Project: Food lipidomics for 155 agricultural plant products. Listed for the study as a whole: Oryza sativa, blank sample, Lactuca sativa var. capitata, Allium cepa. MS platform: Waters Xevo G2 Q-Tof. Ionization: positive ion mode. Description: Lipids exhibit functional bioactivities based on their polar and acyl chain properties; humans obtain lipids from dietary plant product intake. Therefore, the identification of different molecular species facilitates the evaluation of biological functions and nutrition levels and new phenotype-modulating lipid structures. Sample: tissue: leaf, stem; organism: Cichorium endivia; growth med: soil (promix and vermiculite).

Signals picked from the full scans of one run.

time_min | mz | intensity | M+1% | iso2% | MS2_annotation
7.18 | 932.757 | 3.0e3 | - | - |
7.18 | 872.556 | 2.8e3 | - | - |
7.18 | 931.744 | 2.8e3 | - | - |
7.18 | 750.629 | 2.1e3 | - | - |
7.22 | 576.565 | 3.3e3 | 44 | - |
7.22 | 559.537 | 1.7e3 | - | - |
7.23 | 298.273 | 3.5e3 | - | - |
7.23 | 559.543 | 1.8e3 | - | - |
7.23 | 594.477 | 4.7e3 | - | - |
7.23 | 564.542 | 2.0e3 | - | - |
7.24 | 535.426 | 1.2e4 | - | - |
7.27 | 595.479 | 2.6e3 | - | - |
7.29 | 563.537 | 4.8e3 | - | - |
7.29 | 580.564 | 2.0e3 | - | - |
7.33 | 876.760 | 1.1e4 | 57 | 19 |
7.35 | 750.731 | 2.2e3 | - | - |
7.36 | 1038.869 | 1.7e3 | 57 | - |
7.37 | 759.717 | 2.0e3 | - | - |
7.41 | 760.690 | 1.6e3 | - | - |
7.42 | 578.585 | 4.2e3 | 47 | - |
7.42 | 914.779 | 2.0e3 | 70 | - |
7.43 | 892.733 | 9.6e4 | 65 | 19 | TG 54:8, C57H94O6 [M+NH4]+
7.43 | 933.759 | 8.2e3 | - | - |
7.43 | 578.582 | 4.7e3 | 43 | - |
7.46 | 935.775 | 2.7e3 | - | - |
7.47 | 955.812 | 3.4e3 | 23 | - |
7.49 | 928.791 | 1.2e4 | 63 | 21 |
7.52 | 994.843 | 1.9e3 | 89 | - |
7.53 | 829.701 | 3.7e3 | 63 | - |
7.53 | 916.795 | 3.3e3 | - | - |
7.53 | 1008.830 | 2.1e3 | - | - |
7.54 | 954.811 | 3.5e3 | - | - |
7.54 | 782.634 | 2.1e3 | 52 | - |
7.55 | 832.720 | 2.0e3 | - | - |
7.55 | 842.720 | 1.9e3 | 51 | - |
7.57 | 1181.777 | 1.8e3 | - | - |
7.58 | 537.441 | 7.7e4 | 34 | 7 |
7.58 | 536.434 | 7.2e4 | - | - |
7.58 | 521.527 | 6.8e3 | 41 | - |
7.58 | 690.504 | 1.8e3 | - | - |
7.58 | 444.373 | 1.6e3 | - | - |
7.60 | 553.437 | 8.3e3 | 43 | 8 |
7.60 | 538.553 | 6.2e3 | 39 | 9 |
7.60 | 595.475 | 2.3e3 | 44 | 17 |
7.60 | 714.504 | 1.9e3 | - | - |
7.61 | 535.427 | 1.5e4 | - | - |
7.61 | 581.432 | 1.4e4 | 48 | 9 |
7.64 | 654.616 | 2.2e3 | 59 | - |
7.66 | 868.735 | 2.4e4 | 55 | 18 | TG 52:6, C55H94O6 [M+NH4]+
7.68 | 909.758 | 1.6e3 | - | - |
7.71 | 894.751 | 9.3e4 | 64 | 22 |
7.71 | 935.781 | 7.6e3 | 85 | - |
7.71 | 922.785 | 1.7e3 | 53 | - |
7.79 | 994.858 | 5.2e3 | 73 | - |
7.80 | 714.494 | 2.1e3 | - | - |
7.82 | 794.679 | 2.4e3 | 57 | - |
7.85 | 766.648 | 4.9e5 | 59 | 18 |
7.85 | 855.519 | 1.4e4 | 57 | 108 |
7.85 | 749.621 | 1.3e4 | 58 | - |
7.85 | 771.604 | 4.6e3 | 57 | 12 |
7.85 | 807.677 | 3.4e3 | - | - |
7.85 | 767.519 | 1.8e3 | - | - |
7.85 | 942.809 | 1.6e3 | - | - |
7.90 | 1036.869 | 2.7e3 | - | - |
7.90 | 982.844 | 1.7e3 | - | - |
7.92 | 911.783 | 4.1e3 | 71 | - |
7.95 | 870.754 | 4.6e4 | 62 | 21 | C55H100NO6+
7.95 | 956.827 | 4.6e3 | 69 | - |
7.97 | 944.825 | 3.0e3 | 57 | - |
7.97 | 1037.880 | 1.9e3 | - | - |
7.97 | 901.737 | 1.6e3 | 71 | 19 |
7.98 | 896.769 | 6.4e4 | 60 | 22 | TG 54:6, C57H98O6 [M+NH4]+
7.98 | 938.806 | 5.3e3 | - | - |
7.98 | 937.798 | 5.2e3 | - | - |
8.05 | 820.739 | 1.8e3 | 42 | - |
8.07 | 658.614 | 3.5e3 | 65 | - |
8.10 | 714.508 | 1.6e3 | - | - |
8.13 | 682.649 | 4.5e3 | 50 | - |
8.17 | 1022.894 | 2.2e3 | 76 | 29 |
8.19 | 846.755 | 3.8e3 | 62 | 21 |
8.21 | 913.796 | 4.5e3 | - | - |
8.23 | 872.770 | 4.1e4 | 58 | 19 |
8.23 | 914.808 | 4.3e3 | 36 | 19 |
8.23 | 913.810 | 4.0e3 | - | - |
8.23 | 877.732 | 1.7e3 | - | - |
8.23 | 915.810 | 1.6e3 | 50 | - |
8.28 | 898.785 | 2.9e4 | 61 | 21 | TG 54:5, C57H100O6 [M+NH4]+
8.28 | 939.815 | 3.5e3 | - | - |
8.30 | 940.822 | 3.9e3 | 39 | - |
8.33 | 992.842 | 1.8e3 | 46 | - |
8.38 | 714.506 | 1.9e3 | - | - |
8.38 | 924.809 | 1.8e3 | 75 | 42 |
8.40 | 984.866 | 1.6e3 | - | - |
8.42 | 994.861 | 5.2e3 | 70 | 28 |
8.49 | 848.769 | 1.0e4 | 56 | - | TG 50:2, C53H98O6 [M+NH4]+
8.51 | 409.383 | 1.9e3 | 40 | - |
8.51 | 776.750 | 1.7e3 | 43 | 10 |
8.54 | 874.787 | 1.6e4 | 58 | 21 | C55H104NO6+
8.55 | 916.826 | 2.2e3 | 31 | - |
8.57 | 632.633 | 5.0e3 | 40 | 10 |
8.58 | 848.755 | 5.4e3 | - | - |
8.58 | 686.648 | 2.3e3 | 60 | - |
8.59 | 831.724 | 7.1e3 | 72 | 18 |
8.60 | 536.442 | 2.3e3 | - | - |
8.60 | 900.804 | 1.2e4 | 60 | 22 |
8.60 | 994.869 | 1.6e3 | - | - |
8.61 | 830.713 | 1.8e3 | - | - |
8.61 | 942.841 | 1.7e3 | - | - |
8.64 | 831.736 | 3.7e3 | - | - |
8.74 | 1020.883 | 2.5e3 | 80 | 62 |
8.74 | 714.522 | 1.7e3 | - | - |
8.76 | 409.382 | 5.5e3 | - | - |
8.77 | 410.387 | 1.7e3 | - | - |
8.80 | 750.714 | 3.2e3 | 58 | - |
8.80 | 871.576 | 1.9e3 | - | - |
8.83 | 850.789 | 3.0e3 | 63 | - |
8.83 | 1022.895 | 6.5e3 | - | - |
8.84 | 1023.899 | 4.3e3 | 43 | - |
8.84 | 1102.963 | 1.6e3 | - | - |
8.87 | 876.805 | 4.8e3 | 59 | 25 |
8.88 | 871.576 | 2.2e3 | - | - |
8.88 | 791.746 | 1.7e3 | 45 | - |
8.89 | 690.620 | 2.5e3 | 50 | 18 |
8.90 | 790.742 | 2.5e3 | - | - |
8.90 | 1022.877 | 2.1e3 | - | - |
8.92 | 634.650 | 4.7e3 | 44 | 9 |
8.95 | 902.820 | 4.4e3 | 61 | - |
8.97 | 903.816 | 3.3e3 | 30 | - |
8.97 | 714.506 | 1.8e3 | - | - |
9.01 | 790.747 | 1.9e3 | - | - |
9.01 | 831.770 | 1.8e3 | - | - |
9.01 | 693.640 | 3.1e3 | - | - |
9.02 | 545.510 | 8.6e3 | 53 | 7 |
9.03 | 692.635 | 5.6e3 | - | - |
9.03 | 397.383 | 2.9e3 | 34 | - |
9.10 | 660.668 | 2.6e3 | - | - |
9.12 | 871.573 | 1.8e3 | - | - |
9.18 | 978.867 | 8.1e3 | 57 | 22 |
9.18 | 848.750 | 5.0e3 | 63 | 18 |
9.19 | 1020.891 | 1.6e3 | - | - |
9.24 | 992.845 | 2.7e4 | 70 | 31 |
9.24 | 1034.878 | 4.4e3 | - | - |
9.24 | 1033.873 | 4.0e3 | - | - |
9.24 | 747.608 | 2.4e3 | - | - |
9.27 | 995.852 | 2.0e3 | 28 | - |
9.27 | 1035.891 | 1.7e3 | 41 | - |
9.30 | 830.715 | 2.8e3 | - | - |
9.31 | 831.722 | 1.5e4 | 64 | 20 |
9.31 | 431.352 | 7.1e3 | 30 | - |
9.36 | 409.382 | 1.1e4 | 32 | - |
9.39 | 818.776 | 4.8e3 | 63 | 24 |
9.39 | 545.506 | 1.8e3 | - | - |
9.41 | 694.649 | 4.3e3 | 53 | - |
9.42 | 397.383 | 3.0e3 | 27 | - |
9.45 | 871.574 | 1.7e3 | - | - |
9.46 | 662.682 | 2.5e3 | - | - |
9.51 | 859.802 | 1.9e3 | - | - |
9.53 | 818.775 | 1.7e3 | - | - |
9.53 | 545.508 | 1.1e4 | 40 | 11 |
9.53 | 546.509 | 4.6e3 | 28 | - |
9.53 | 860.813 | 2.4e3 | - | - |
9.56 | 714.507 | 1.6e3 | - | - |
9.64 | 1006.898 | 1.9e3 | 77 | - |
9.65 | 688.693 | 2.3e3 | - | - |
9.72 | 1061.905 | 5.7e3 | 100 | - |
9.73 | 1020.877 | 3.5e4 | 73 | 28 |
9.74 | 747.609 | 2.9e3 | - | - |
9.74 | 1063.920 | 2.5e3 | 38 | - |
9.74 | 908.830 | 1.9e3 | 67 | 32 |
9.81 | 871.574 | 1.7e3 | - | - |
9.91 | 690.512 | 1.7e3 | - | - |
9.93 | 859.811 | 4.0e3 | 34 | - |
9.95 | 858.807 | 6.7e3 | - | - |
9.96 | 391.286 | 1.7e3 | - | - |
10.02 | 690.716 | 2.0e3 | - | - |
10.04 | 690.710 | 2.3e3 | 49 | - |
10.08 | 910.840 | 3.9e3 | - | - |
10.08 | 1059.001 | 2.0e3 | 81 | - |
10.09 | 911.846 | 2.5e3 | - | - |
10.14 | 871.574 | 1.8e3 | - | - |
10.45 | 886.836 | 5.9e3 | 53 | 19 |
10.51 | 872.570 | 1.6e3 | - | - |
11.03 | 391.284 | 1.6e3 | - | - |
11.28 | 871.573 | 1.7e3 | - | - |
11.32 | 391.288 | 1.7e3 | - | - |
11.44 | 391.282 | 1.6e3 | - | - |
11.47 | 391.285 | 1.6e3 | - | - |
11.60 | 391.284 | 1.7e3 | - | - |
12.67 | 690.516 | 1.6e3 | - | - |
12.73 | 714.503 | 1.7e3 | - | - |
12.79 | 690.508 | 1.8e3 | 38 | - |
12.79 | 714.508 | 1.7e3 | - | - |
12.86 | 712.489 | 1.6e3 | - | - |
13.32 | 144.983 | 3.5e3 | 5 | - |
13.34 | 146.982 | 2.2e3 | - | - |
